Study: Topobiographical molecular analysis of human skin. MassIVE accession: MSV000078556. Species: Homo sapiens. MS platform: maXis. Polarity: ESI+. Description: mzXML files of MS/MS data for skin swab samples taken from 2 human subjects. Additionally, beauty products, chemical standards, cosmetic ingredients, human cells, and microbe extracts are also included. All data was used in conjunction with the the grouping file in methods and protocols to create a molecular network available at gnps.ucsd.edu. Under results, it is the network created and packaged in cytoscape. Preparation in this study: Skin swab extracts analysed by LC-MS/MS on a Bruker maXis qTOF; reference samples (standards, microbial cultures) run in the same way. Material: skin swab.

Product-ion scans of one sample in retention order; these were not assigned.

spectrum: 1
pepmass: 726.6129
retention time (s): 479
709.5498   100; 710.5441   32; 309.1920   28; 177.1132   26; 459.2816   26
365.1347   25; 221.1377   20; 337.1052   18; 577.3029   18; 157.1205   17
272.1917   17; 122.0987   17; 265.1644   17; 93.0722   16

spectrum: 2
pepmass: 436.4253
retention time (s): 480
419.3741   100; 195.1230   40; 420.3770   29; 133.0871   20; 313.3078   9
421.3633   9; 225.2585   9; 175.1361   8; 141.1645   7; 137.1005   7
343.3245   7; 211.2327   6; 125.1313   6; 141.9830   6

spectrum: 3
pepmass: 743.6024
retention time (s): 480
173.1529   100; 269.7185   32; 327.7589   28; 115.1107   24; 233.1743   24
175.1322   23; 231.1972   22; 356.7809   20; 117.0918   17; 415.3212   17
289.2414   16; 328.2655   15; 232.2057   15; 291.2191   14

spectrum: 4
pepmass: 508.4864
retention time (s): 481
427.3393   100; 463.3987   47; 428.3429   31; 133.0860   24; 283.1765   16
177.1117   14; 464.4018   14; 239.1492   12; 313.3101   10; 429.3425   6
221.1354   4; 225.2586   4

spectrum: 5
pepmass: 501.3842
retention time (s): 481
405.3560   100; 406.3610   28; 195.1223   11; 422.3847   9; 423.3913   4
177.1122   4

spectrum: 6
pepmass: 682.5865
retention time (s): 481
665.5179   100; 666.5230   62; 133.0855   35; 365.1312   23; 177.1106   20
327.1979   17; 383.3503   16; 265.1623   15; 415.2548   14; 219.1270   12
321.1958   11; 90.0663   11; 134.0909   11; 221.2245   11

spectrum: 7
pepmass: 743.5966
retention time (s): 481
173.1525   100; 231.1952   76; 117.0920   73; 115.1124   49; 233.1749   46
299.2415   37; 269.7175   34; 133.0867   31; 289.2360   30; 356.7770   28
327.7622   27; 465.3445   27; 328.7634   26; 504.3719   26

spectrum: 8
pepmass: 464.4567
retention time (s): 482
419.3719   100; 133.0863   93; 239.1496   62; 420.3735   32; 177.1122   27
195.1219   17; 357.3342   16; 225.2556   15; 240.1537   14; 421.3810   13
313.3083   12; 151.0951   9; 155.1801   9; 109.1008   8

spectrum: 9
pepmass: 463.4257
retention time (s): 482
419.3715   100; 239.1469   79; 133.0856   57; 420.3738   28; 269.2825   18
240.1503   14; 357.3427   14; 151.0957   14; 177.1116   13; 195.1219   10
134.0863   9; 178.1128   8; 421.3737   8; 225.2594   8

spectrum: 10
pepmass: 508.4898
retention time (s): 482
427.3402   100; 428.3425   25; 463.3985   18; 239.1508   6; 222.1333   5
202.1240   5; 427.8469   5; 313.3132   5; 161.1154   4; 209.1148   4
359.8038   4; 428.4969   4; 464.3977   4

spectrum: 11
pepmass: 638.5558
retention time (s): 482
621.4955   100; 622.4954   51; 371.2227   21; 133.0859   18; 623.5057   17
339.3232   16; 577.4753   14; 265.1636   14; 533.4462   12; 123.1157   12
372.2489   12; 117.0910   11; 239.0368   11; 177.1115   11

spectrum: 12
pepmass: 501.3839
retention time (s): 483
405.3567   100; 406.3610   27; 195.1201   20; 422.3789   16; 407.3595   8
177.1149   8; 465.3680   6; 187.0645   5; 193.1167   5; 436.2647   5
444.3371   5; 225.1152   5; 152.0973   5; 288.0219   5

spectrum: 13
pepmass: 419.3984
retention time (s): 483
195.1224   100; 133.0859   56; 177.1126   18; 313.3094   12; 196.1274   11
375.3471   11; 107.0697   8; 151.0947   8; 225.2559   8; 155.1813   5
134.0888   5; 169.1948   5; 141.1656   4; 405.3477   4

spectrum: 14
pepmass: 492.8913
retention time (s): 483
484.3482   100; 481.8708   68; 482.3724   46; 484.8502   45; 173.1536   40
490.3866   29; 482.8724   24; 214.1535   23; 231.1936   21; 269.7195   20
490.8818   20; 115.1133   19; 485.3513   18; 243.1754   18

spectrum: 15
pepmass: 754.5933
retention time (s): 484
752.0737   100; 751.5735   89; 752.5769   34; 173.1539   24; 753.0788   18
115.1108   12; 117.0902   8; 233.1752   7; 231.1937   6; 175.1323   5
354.3027   4; 429.2819   4; 115.0760   4; 397.3293   4

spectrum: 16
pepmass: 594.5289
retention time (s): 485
577.4667   100; 578.4692   40; 515.3886   27; 177.1092   23; 339.3234   23
471.3703   22; 133.0851   22; 221.1401   18; 579.4770   18; 472.3734   17
327.2048   17; 383.3518   17; 328.2025   17; 592.4099   14

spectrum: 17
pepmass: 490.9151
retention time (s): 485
481.8716   100; 484.3480   88; 482.3725   56; 173.1537   50; 484.8521   38
115.1113   36; 482.8718   29; 231.1960   27; 269.7199   18; 485.3514   16
117.0913   15; 214.1537   15; 299.2402   14; 243.1755   13

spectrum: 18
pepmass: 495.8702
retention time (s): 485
492.8622   100; 493.3651   100; 484.3492   60; 484.8520   53; 493.8643   43
173.1532   42; 214.1551   32; 485.3531   25; 231.1957   21; 185.1333   17
272.1959   16; 243.1755   16; 494.3661   16; 115.1113   15

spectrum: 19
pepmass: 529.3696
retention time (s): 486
449.3845   100; 239.1493   34; 450.3867   26; 133.0860   13; 451.3895   12
299.2926   11; 231.1875   6; 177.1089   6; 249.0593   6; 495.3499   6
195.1280   5; 211.2410   5; 496.9237   5; 233.1505   5

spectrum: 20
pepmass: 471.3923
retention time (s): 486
117.0907   100; 175.1320   76; 173.1535   39; 115.1106   18; 233.1734   18
291.2173   14; 115.0751   11; 118.0935   11; 231.1918   11; 349.2545   10
108.0857   9; 145.1250   9; 469.3991   9; 367.2718   8

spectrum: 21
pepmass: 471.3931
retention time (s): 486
117.0908   100; 175.1321   74; 173.1544   39; 233.1737   31; 115.1116   17
291.2124   10; 159.1390   8; 108.0870   8; 469.3419   8; 115.0760   8
118.0944   7; 119.0967   5; 116.1161   5; 215.1319   5

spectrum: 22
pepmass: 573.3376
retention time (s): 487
494.4422   100; 142.9385   40; 493.4044   40; 571.3615   31; 449.3832   31
454.3633   25; 495.4502   25; 528.9872   24; 469.3487   24; 453.3538   23
259.2006   22; 493.3428   21; 119.0077   20; 189.1424   20

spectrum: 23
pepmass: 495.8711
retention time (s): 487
492.8631   100; 493.3626   70; 484.3499   66; 484.8509   50; 173.1531   30
485.3513   28; 214.1553   28; 493.8638   25; 115.1115   20; 243.1763   18
272.1983   17; 301.2188   13; 272.6996   9; 231.1954   9

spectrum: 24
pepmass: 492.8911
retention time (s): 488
484.3489   100; 173.1539   72; 481.8692   68; 482.3714   59; 484.8504   55
490.3825   36; 482.8743   34; 115.1116   34; 117.0917   29; 485.3550   26
231.1944   25; 243.1774   24; 490.8876   23; 301.2177   21

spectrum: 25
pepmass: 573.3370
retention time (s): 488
494.4387   100; 493.4119   68; 495.4510   50; 446.2588   37; 157.1250   34
469.3517   34; 221.0738   30; 263.1623   28; 527.9988   28; 215.1662   27
345.3204   27; 530.4072   27; 285.1645   26; 488.1869   26

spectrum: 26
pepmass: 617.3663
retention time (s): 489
538.4668   100; 497.3837   76; 142.9389   55; 539.4764   50; 243.1217   43
513.3787   41; 537.3810   35; 498.3828   33; 540.4593   33; 287.1469   29
131.0147   26; 265.1006   26; 615.4357   24; 109.1008   23

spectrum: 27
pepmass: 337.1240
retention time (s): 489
303.2915   100; 335.1844   100; 317.3098   88; 117.0896   84; 284.7552   84
292.9524   76; 135.0987   72

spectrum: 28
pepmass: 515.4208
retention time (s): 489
177.0892   100; 178.0935   88; 480.8133   67; 210.1103   63; 115.1102   56
211.0970   56; 513.3658   56; 127.1141   54; 129.9881   51; 141.1126   51
111.0805   49; 228.9529   49; 249.1721   49; 131.0670   47

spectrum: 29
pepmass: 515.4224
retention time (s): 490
397.2644   100; 177.0903   70; 339.2367   70; 213.1209   62; 284.1682   62
290.1593   60; 97.1025   53; 184.1313   53; 352.2040   53; 494.4534   53
175.0940   50; 206.1378   50; 217.1187   50; 225.1869   50

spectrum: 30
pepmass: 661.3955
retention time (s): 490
541.4086   100; 542.4080   46; 142.9393   35; 659.4764   34; 616.4631   27
243.1161   26; 133.0868   21; 313.2723   19; 581.3931   19; 405.2936   18
211.0998   17; 582.4952   17; 607.9354   17; 657.5117   17

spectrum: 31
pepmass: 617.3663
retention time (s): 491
538.4686   100; 497.3795   58; 563.9100   42; 539.4759   27; 142.9355   24
615.4456   22; 133.0868   21; 499.3933   21; 572.4205   20; 537.4375   19
498.3849   18; 537.3730   17; 365.1410   16; 534.3603   15

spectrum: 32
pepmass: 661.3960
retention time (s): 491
541.4062   100; 542.4106   38; 239.0845   24; 265.1007   22; 582.4961   16
467.3698   16; 659.4736   15; 177.1148   14; 265.1592   13; 616.9426   13
653.9559   13; 195.0623   13; 650.9695   13; 386.3788   11

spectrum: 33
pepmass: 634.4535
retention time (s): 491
554.4636   100; 555.4667   41; 538.4388   38; 537.4352   37; 559.4189   36
141.1149   11; 556.4703   9; 632.4481   9; 408.3032   9; 586.9444   7
230.1546   7; 265.1560   7; 300.2925   7; 459.0965   7

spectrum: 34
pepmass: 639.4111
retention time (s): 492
559.4182   100; 560.4237   30; 515.3936   13; 561.4252   9; 516.3981   4
594.4374   4

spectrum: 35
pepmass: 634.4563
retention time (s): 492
554.4637   100; 555.4644   33; 537.4384   26; 559.4185   22; 556.4715   11
538.4411   9; 133.0850   5; 539.4424   5

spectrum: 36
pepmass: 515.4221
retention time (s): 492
377.1936   100; 177.0926   91; 339.2925   82; 484.3773   82; 513.3581   82
145.1226   64; 234.2051   55; 478.3925   55; 105.0319   52; 203.1629   52
233.1853   52; 235.9731   52; 290.2195   52; 143.0155   50

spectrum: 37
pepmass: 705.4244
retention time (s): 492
585.4320   100; 586.4382   27; 365.1394   19; 541.4088   18; 603.4458   16
617.3335   14; 604.4516   11; 199.1364   11; 243.1163   11; 287.1490   11
405.2890   11; 212.9759   10; 582.4929   10; 601.4257   10

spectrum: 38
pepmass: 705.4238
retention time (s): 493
585.4331   100; 586.4377   18; 239.0896   14; 604.4492   12; 365.1406   10
283.1127   7; 605.4561   7; 265.0972   5; 617.3305   5; 497.3835   5
587.4431   5; 142.9395   5; 405.3008   5; 601.4222   5

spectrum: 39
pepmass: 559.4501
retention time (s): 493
509.3641   100; 500.3335   69; 261.7100   64; 291.0060   62; 213.1647   56
337.1020   56; 250.9455   54; 355.1882   54; 501.3524   54; 511.8593   54
512.3407   54; 157.1198   51; 263.8306   51; 155.1432   49

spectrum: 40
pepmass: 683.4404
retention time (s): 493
603.4451   100; 559.4170   40; 604.4466   33; 560.4234   14; 600.4986   11
605.4489   10; 561.4211   6; 413.2087   5; 598.4925   5

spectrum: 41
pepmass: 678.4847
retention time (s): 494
598.4899   100; 599.4931   40; 603.4441   28; 581.4594   20; 600.4962   13
582.4818   11; 337.1028   7; 365.1341   7; 583.4918   7; 366.1338   5
299.2935   5

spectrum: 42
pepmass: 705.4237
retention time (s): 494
585.4342   100; 586.4366   36; 239.0870   18; 365.1385   16; 605.4529   13
541.4094   10; 142.9402   10; 604.4478   10; 283.1096   9; 309.1271   8
287.1408   8; 601.4312   8; 626.5195   7; 603.4355   7

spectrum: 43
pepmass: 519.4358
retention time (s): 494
510.8916   100; 511.3940   82; 513.3699   47; 173.1527   28; 115.1117   21
513.8712   20; 511.8943   18; 231.1962   15; 298.7416   12; 269.7194   11
272.1962   10; 512.3959   8; 330.2367   7; 311.2963   7

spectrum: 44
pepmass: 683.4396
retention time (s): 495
603.4451   100; 604.4474   36; 559.4185   20; 605.4482   8; 560.4196   6
600.4955   6; 598.4918   5; 599.4968   5; 337.1030   4

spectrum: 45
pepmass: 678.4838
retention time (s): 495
598.4895   100; 599.4911   43; 603.4460   34; 581.4635   25; 365.1415   11
600.4924   11; 337.1030   10; 582.4971   9; 177.1142   5; 133.0858   5
583.4838   4

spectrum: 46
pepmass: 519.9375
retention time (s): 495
510.8924   100; 511.3935   46; 513.3696   35; 173.1535   27; 511.8940   17
513.8720   17; 115.1116   14; 231.1949   13; 214.1548   12; 272.1957   11
243.1761   11; 269.7184   10; 298.7398   10; 117.0908   8

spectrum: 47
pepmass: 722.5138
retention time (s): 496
642.5136   100; 643.5193   44; 626.5154   31; 644.5207   18; 625.4885   15
627.5230   15; 647.4655   9; 199.1279   6; 251.1967   6; 719.4620   6
115.1123   6; 585.4783   6; 134.0818   5; 221.1359   5

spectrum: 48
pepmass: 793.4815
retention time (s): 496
673.4873   100; 692.4965   38; 791.5754   35; 705.3934   30; 674.4855   23
706.3940   20; 693.5092   18; 698.4343   18; 791.4939   14; 691.4929   13
699.4313   13; 239.0791   12; 694.4987   12; 707.3983   11

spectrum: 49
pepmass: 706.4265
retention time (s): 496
585.4331   100; 586.4350   46; 239.0863   21; 365.1330   12; 265.1036   11
142.9360   11; 405.2973   8; 195.0594   8; 287.1497   8; 587.4415   8
243.1167   7; 283.1110   7; 625.4844   7; 317.2453   6

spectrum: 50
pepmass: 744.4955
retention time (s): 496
647.4700   100; 648.4730   30; 649.4745   11; 629.4644   10; 173.1533   9
214.1537   9; 115.1117   8; 175.1324   7; 231.1959   6; 269.7214   4

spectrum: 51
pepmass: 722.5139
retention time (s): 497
642.5125   100; 643.5171   52; 626.5187   18; 647.4696   13; 644.5261   13
627.5183   12; 625.4937   12; 227.1985   10; 275.0857   8; 524.8585   7
124.9935   6; 217.1216   6; 305.1952   6; 719.4654   6

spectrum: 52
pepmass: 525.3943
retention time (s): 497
522.3855   100; 522.8871   71; 513.8727   41; 521.8821   37; 514.3738   26
173.1526   18; 513.3693   16; 523.3886   15; 115.1108   11; 214.1551   11
243.1764   9; 272.6987   8; 272.1983   7; 174.1568   7

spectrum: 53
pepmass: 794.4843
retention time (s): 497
673.4872   100; 674.4887   77; 675.4939   17; 705.3832   15; 239.0854   13
693.5064   10; 692.5021   9; 706.3904   9; 691.4990   8; 287.1473   8
694.5021   8; 237.0720   8; 449.3275   7; 493.3488   7

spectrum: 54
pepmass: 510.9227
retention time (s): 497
173.1533   100; 269.7196   53; 231.1960   51; 115.1117   45; 214.1549   35
117.0911   29; 298.7400   27; 243.1754   26; 233.1755   23; 405.3211   18
175.1324   17; 270.2198   16; 289.2386   14; 347.2776   14

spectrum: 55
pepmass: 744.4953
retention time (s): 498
647.4698   100; 648.4726   34; 629.4606   13; 649.4758   9; 173.1547   7
742.5645   6; 231.1955   6; 663.4514   4

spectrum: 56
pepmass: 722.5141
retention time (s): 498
642.5157   100; 643.5169   31; 647.4706   23; 625.4949   12; 644.5211   10
524.3719   8; 626.5145   7; 627.5100   7; 415.2506   6; 227.2012   6
299.2986   5; 229.1454   4; 586.3812   4; 629.9517   4

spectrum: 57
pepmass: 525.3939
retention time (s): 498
522.3852   100; 522.8859   53; 513.8725   38; 514.3740   32; 521.8813   25
173.1520   17; 214.1559   16; 523.3856   16; 513.3680   16; 272.1965   13
243.1752   10; 272.6997   9; 185.1341   8; 115.1114   8

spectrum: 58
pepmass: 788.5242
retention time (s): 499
691.4953   100; 692.4995   34; 693.5034   12; 673.4850   7

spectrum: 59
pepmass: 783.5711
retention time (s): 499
686.5405   100; 691.4966   66; 687.5441   28; 688.5387   13; 692.4973   6
360.2718   5; 133.0845   5; 270.2239   5; 343.3246   5; 524.3726   5
703.3453   5; 151.0180   5; 181.1543   5; 767.5210   5

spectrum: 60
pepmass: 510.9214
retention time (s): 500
173.1537   100; 115.1116   64; 231.1952   43; 269.7197   40; 298.7401   31
117.0909   30; 233.1752   28; 214.1568   23; 185.1336   19; 175.1329   19
405.3179   18; 243.1764   18; 289.2389   16; 463.3651   15

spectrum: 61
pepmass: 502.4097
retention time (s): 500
175.1320   100; 173.1537   94; 233.1743   56; 115.1114   38; 499.3993   38
117.0910   35; 291.2169   24; 496.8848   18; 292.2194   15; 204.1530   14
234.1768   14; 309.2310   12; 465.3431   12; 231.1942   12

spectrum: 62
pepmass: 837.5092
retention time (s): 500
717.5108   100; 736.5204   97; 737.5308   52; 718.5139   51; 738.5297   27
735.5196   26; 630.4663   24; 834.4095   21; 673.4866   20; 833.5942   18
215.0787   18; 558.4097   16; 719.5187   16; 103.0526   16

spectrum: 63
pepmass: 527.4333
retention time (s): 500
524.3604   100; 524.8616   91; 525.3626   59; 518.8876   18; 519.3901   17
521.3612   15; 525.8639   13; 133.0855   8; 521.8638   6; 519.8856   5
524.2768   5

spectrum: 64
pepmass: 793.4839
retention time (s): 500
673.4854   100; 692.4954   35; 674.4885   30; 693.4983   23; 691.4915   22
713.5291   16; 239.0877   16; 283.1061   13; 791.5920   11; 675.4918   11
694.5047   11; 207.1953   10; 449.3402   10; 332.0612   9

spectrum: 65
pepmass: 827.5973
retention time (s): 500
730.5664   100; 735.5231   47; 731.5710   22; 732.5745   18; 736.5250   8
247.8776   7; 133.0891   5; 397.2471   5; 736.3564   5; 315.3013   5
513.3622   5; 700.5482   5; 821.5265   4; 357.9208   4

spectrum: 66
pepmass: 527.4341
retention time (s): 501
524.3631   100; 524.8629   98; 525.3630   55; 521.3655   21; 525.4116   18
518.8918   18; 493.3826   11; 474.3696   10; 519.3908   9; 102.0701   9
520.3897   8; 337.1125   8; 393.1839   8; 519.8937   8

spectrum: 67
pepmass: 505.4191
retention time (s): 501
496.8743   100; 497.3788   43; 499.8559   41; 497.8828   30; 233.1768   27
500.3506   27; 117.0886   27; 370.7393   23; 173.1512   21; 204.1558   21
231.1934   21; 175.1348   19; 499.3578   19; 385.3623   18

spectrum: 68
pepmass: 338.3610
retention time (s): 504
321.3170   100; 303.3048   76; 322.3283   56; 184.1665   46; 121.0990   44
142.1197   33; 149.1317   32; 223.2016   31; 198.1809   30; 226.2150   30
167.1427   29; 95.0844   28; 170.1521   28; 212.1981   26

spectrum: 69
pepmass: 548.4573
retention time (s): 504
540.4140   100; 539.9135   67; 540.9107   22; 173.1561   21; 269.7220   21
117.0890   18; 542.3931   18; 299.2452   17; 405.3212   17; 270.2234   17
301.2153   17; 327.7577   16; 330.2381   16; 231.2008   15

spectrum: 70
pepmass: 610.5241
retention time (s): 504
265.1627   100; 177.1125   98; 594.4636   83; 369.2040   81; 357.3421   76
411.3625   76; 131.0739   69; 608.5018   62; 159.1156   60; 335.2173   60
129.0898   57; 213.1675   57; 260.1588   57; 276.7108   57

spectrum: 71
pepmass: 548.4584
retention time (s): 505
539.9133   100; 540.4169   53; 173.1531   32; 542.3904   18; 298.7408   17
540.9182   17; 269.7189   15; 115.1121   14; 231.1958   14; 117.0905   13
543.3929   11; 327.7621   10; 542.8950   10; 233.1748   10

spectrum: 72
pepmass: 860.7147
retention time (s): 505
227.2015   100; 843.6480   90; 844.6432   87; 185.1310   43; 711.6960   43
858.6552   43; 397.2379   41; 115.1124   39; 290.2094   38; 407.2880   33
97.0634   31; 362.8995   31; 603.3284   31; 341.3376   26

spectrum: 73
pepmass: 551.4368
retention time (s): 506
548.9261   100; 539.9140   54; 548.4261   42; 540.4133   42; 542.3924   32
549.4283   30; 173.1531   26; 542.8948   24; 233.1739   22; 231.1975   17
540.9179   15; 543.3948   15; 270.2202   14; 115.1112   13

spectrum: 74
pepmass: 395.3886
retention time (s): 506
393.2970   100; 159.1178   70; 145.1007   47; 255.2136   31; 133.1008   27
129.0687   27; 147.1163   26; 173.1337   24; 93.0684   21; 199.1451   21
123.1136   20; 241.1940   20; 275.2693   20; 290.2907   17

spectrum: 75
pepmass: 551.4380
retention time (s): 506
540.4138   100; 548.4259   88; 548.9291   81; 539.9135   72; 542.3912   57
549.4279   49; 173.1535   48; 540.9167   35; 542.8931   32; 231.1947   30
115.1111   28; 117.0900   23; 272.1947   18; 233.1740   17

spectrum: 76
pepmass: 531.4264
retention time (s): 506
141.1135   100; 173.1538   94; 117.0912   53; 291.2162   39; 233.1770   36
115.1100   33; 175.1316   30; 203.1623   26; 142.1188   24; 174.1575   21
231.1936   20; 407.3007   18; 465.3399   17; 529.3990   16

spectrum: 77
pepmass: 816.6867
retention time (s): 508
227.2007   100; 814.6248   91; 799.6131   72; 429.2365   46; 800.6186   40
265.1684   31; 413.2642   24; 133.0881   21; 341.3405   19; 385.3707   18
648.3221   18; 221.1359   16; 649.5195   16; 556.8557   16

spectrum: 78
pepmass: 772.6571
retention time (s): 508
755.5901   100; 265.1625   35; 756.5883   27; 233.1693   24; 175.1317   22
203.1657   22; 353.2159   21; 173.1514   19; 386.3757   17; 141.0913   15
354.2218   15; 413.2676   15; 553.3613   15; 710.9955   15

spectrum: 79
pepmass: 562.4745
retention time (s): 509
559.8888   100; 559.3896   69; 558.8881   67; 553.9296   59; 560.8554   53
560.3734   43; 550.8770   41; 231.1972   40; 173.1522   38; 555.4304   37
551.8917   32; 560.8889   31; 539.9172   29; 554.9205   27

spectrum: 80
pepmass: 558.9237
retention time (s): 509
550.3785   100; 550.8797   53; 551.3806   52; 115.1130   39; 555.3824   39
231.1911   38; 173.1535   31; 553.9326   30; 556.4296   29; 209.0338   28
289.1039   23; 175.1730   21; 396.7757   20; 444.3289   20

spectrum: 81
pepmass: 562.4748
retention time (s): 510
560.3605   100; 559.3878   96; 559.8821   87; 558.8940   83; 115.1133   67
550.8854   66; 173.1535   59; 550.3713   54; 553.9350   52; 233.1764   51
289.2380   43; 554.4333   40; 341.7877   37; 367.2488   37

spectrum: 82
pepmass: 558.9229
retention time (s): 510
550.3784   100; 550.8779   86; 553.9283   41; 555.3939   39; 551.3807   31
251.1646   29; 309.2021   27; 554.4265   24; 115.1094   22; 173.1538   22
231.1965   22; 539.9069   19; 349.3705   19; 148.9751   17

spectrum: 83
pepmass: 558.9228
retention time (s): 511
550.8735   100; 550.3767   85; 553.9262   84; 289.2432   58; 551.3801   56
309.2044   50; 117.0887   41; 173.1660   41; 193.0202   41; 231.1968   39
336.7660   34; 405.3214   33; 310.1859   30; 554.4261   30

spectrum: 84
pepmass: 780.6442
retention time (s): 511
173.1527   100; 117.0919   86; 233.1822   73; 115.1118   63; 429.2904   63
191.1356   59; 757.4436   49; 773.1017   49; 192.8877   47; 175.1369   45
433.2805   45; 776.6769   45; 777.6080   45; 498.3873   43

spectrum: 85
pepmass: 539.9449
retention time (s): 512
173.1531   100; 115.1121   44; 231.1946   33; 298.7405   31; 233.1742   29
269.7198   23; 117.0906   18; 289.2367   17; 241.2001   15; 327.7585   15
299.2417   14; 243.1762   14; 175.1328   14; 270.2197   13

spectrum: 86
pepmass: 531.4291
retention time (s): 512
173.1538   100; 175.1326   63; 117.0897   61; 291.2154   48; 233.1737   44
115.1120   42; 407.3038   34; 176.1353   25; 231.1983   25; 234.1774   24
174.1579   20; 289.2386   19; 159.1357   18; 349.2561   17

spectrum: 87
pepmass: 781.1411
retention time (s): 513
173.1557   100; 115.1108   70; 231.1941   66; 175.1348   48; 174.1545   47
311.2862   46; 777.5690   42; 778.6387   40; 289.2367   38; 115.0782   34
234.1776   33; 292.2246   32; 371.2526   32; 478.0099   32

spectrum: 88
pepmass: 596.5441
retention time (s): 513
579.4824   100; 580.4887   52; 327.1962   39; 581.4927   24; 133.0840   19
253.2923   15; 342.3465   15; 385.3677   13; 177.1147   13; 594.4824   13
550.3906   12; 582.4752   12; 594.5182   12; 240.1478   11

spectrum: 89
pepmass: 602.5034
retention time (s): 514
599.5167   100; 365.1315   82; 582.4824   82; 600.5223   77; 333.9550   46
196.1261   44; 115.1059   42; 117.9797   42; 217.1772   42; 287.6981   42
372.2490   42; 592.9344   42; 380.7435   40; 382.3085   40

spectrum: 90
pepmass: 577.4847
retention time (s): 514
568.9333   100; 569.4340   64; 173.1534   43; 570.4498   43; 327.7639   42
569.9337   33; 571.4081   33; 272.2079   32; 177.1176   31; 159.1405   28
214.1527   28; 231.0905   27; 299.2469   27; 175.1395   26

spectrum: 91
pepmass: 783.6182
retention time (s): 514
781.0977   100; 780.5947   70; 781.5955   48; 117.0903   17; 782.0961   15
173.1548   8; 365.1408   7; 115.1136   7; 116.1148   7; 772.0865   6
231.1985   6; 233.1731   6; 175.1318   5; 487.3196   5
